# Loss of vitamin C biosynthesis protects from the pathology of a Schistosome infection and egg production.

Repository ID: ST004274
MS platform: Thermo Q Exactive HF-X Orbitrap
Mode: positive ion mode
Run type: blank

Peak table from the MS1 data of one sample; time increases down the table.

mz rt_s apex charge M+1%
159.027 267 1.7e5 - -
115.086 267 6.6e4 - -
388.252 267 4.0e4 - -
97.065 267 3.9e4 - -
134.081 267 3.6e4 - -
175.001 271 1.6e5 - -
124.039 273 2.2e5 - -
189.123 274 1.1e5 - -
140.068 274 1.0e5 - -
115.123 274 7.3e4 - -
216.159 274 4.2e4 - -
104.107 275 1.4e6 1 6
112.087 275 8.3e5 - -
111.091 275 6.5e5 1 4
129.102 275 2.7e5 - -
300.325 275 1.7e5 1 27
215.138 275 1.5e5 - -
125.107 275 1.5e5 - -
146.117 275 1.4e5 - -
161.164 275 9.4e4 - -
101.107 275 7.8e4 - -
212.101 275 6.7e4 - -
270.147 275 5.7e4 - -
83.074 275 4.7e4 - -
166.133 275 4.5e4 - -
108.057 275 4.2e4 - -
433.330 277 3.8e4 - -
132.987 278 2.1e5 - -
139.123 278 6.6e4 - -
136.087 278 4.6e4 - -
634.450 278 4.2e4 - -
217.104 278 4.0e4 - -
154.044 278 3.5e4 - -
104.992 279 1.0e6 - -
219.133 280 1.4e5 - -
148.961 280 9.0e4 - -
104.992 284 1.4e6 - -
127.086 284 5.4e4 - -
212.089 284 4.2e4 - -
179.081 284 3.7e4 - -
72.081 284 3.5e4 - -
144.927 285 9.0e5 - -
162.076 285 2.3e5 - -
189.073 285 5.0e4 - -
181.097 285 4.9e4 - -
146.925 285 4.3e4 - -
266.865 285 3.9e4 - -
98.071 285 3.5e4 - -
128.953 286 8.5e5 - -
250.891 286 6.9e4 - -
175.089 286 3.6e4 - -
160.901 287 4.9e5 - -
274.105 287 5.4e4 - -
773.272 287 4.8e4 1 50
162.899 287 4.5e4 - -
108.057 287 4.2e4 - -
523.599 287 3.9e4 - -
468.389 287 3.5e4 - -
218.138 288 1.0e5 - -
316.079 288 5.3e4 - -
168.113 288 3.8e4 - -
78.956 289 3.1e5 - -
186.995 289 1.3e5 - -
102.034 289 6.9e4 - -
83.074 289 4.0e4 - -
168.945 289 3.9e4 - -
403.178 289 3.6e4 - -
260.160 291 1.3e5 - -
262.981 291 1.0e5 - -
176.875 291 6.9e4 - -
189.123 292 1.8e5 - -
134.117 292 1.3e5 - -
167.081 292 6.2e4 - -
278.955 292 5.8e4 - -
419.275 292 4.5e4 - -
180.978 292 4.1e4 - -
126.091 292 3.9e4 - -
87.092 293 1.3e5 - -
430.087 293 5.8e4 - -
210.049 294 2.5e5 - -
172.116 294 6.3e4 - -
227.102 294 5.6e4 - -
74.060 295 7.9e4 - -
190.049 295 3.5e4 - -
226.023 296 1.1e5 - -
96.044 296 1.1e5 - -
149.059 296 6.7e4 - -
163.933 296 4.9e4 - -
270.148 296 4.6e4 - -
229.154 296 4.5e4 - -
133.076 296 4.5e4 - -
183.160 296 4.2e4 - -
118.065 298 5.3e5 - -
166.090 298 2.2e5 - -
166.046 298 1.4e5 - -
207.112 298 1.0e5 - -
166.092 298 6.5e4 - -
195.120 298 6.2e4 - -
275.109 298 5.7e4 - -
251.102 298 4.4e4 - -
